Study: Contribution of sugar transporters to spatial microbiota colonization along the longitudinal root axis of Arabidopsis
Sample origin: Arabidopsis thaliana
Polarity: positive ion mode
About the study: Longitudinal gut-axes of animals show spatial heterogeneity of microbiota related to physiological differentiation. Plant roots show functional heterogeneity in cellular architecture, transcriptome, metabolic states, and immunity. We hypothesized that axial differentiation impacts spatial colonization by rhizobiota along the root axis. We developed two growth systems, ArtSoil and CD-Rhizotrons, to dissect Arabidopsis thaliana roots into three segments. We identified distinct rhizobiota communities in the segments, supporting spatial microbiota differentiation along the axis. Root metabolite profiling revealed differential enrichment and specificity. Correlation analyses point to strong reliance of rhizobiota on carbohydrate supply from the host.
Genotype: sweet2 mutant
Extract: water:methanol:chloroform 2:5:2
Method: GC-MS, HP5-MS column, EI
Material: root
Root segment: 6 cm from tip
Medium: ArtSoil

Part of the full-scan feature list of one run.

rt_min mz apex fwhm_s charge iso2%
23.92 135.1 1.6e4 3 - -
23.92 358.3 1.6e4 2 1 3
23.92 109.1 1.5e4 2 - -
23.92 149.1 1.5e4 3 1 -
23.92 163.1 1.5e4 2 1 -
23.92 71.1 1.3e4 2 - -
23.92 69.1 1.3e4 3 - -
23.92 275.3 1.3e4 2 1 5
23.92 396.4 5.9e4 2 1 8
23.92 486.5 2.3e4 2 1 11
23.92 356.3 1.6e4 2 - -
23.92 160.1 1.3e4 2 - -
24.67 221.1 3.8e4 3 1 15
24.67 73.1 3.4e4 4 - -
24.67 355.1 3.0e4 3 1 25
24.67 429.1 2.1e4 3 1 28
24.67 361.2 1.6e4 3 1 17
25.83 221.1 2.6e4 4 1 16
25.83 355.1 2.3e4 4 1 22
25.84 429.1 1.3e4 4 - -
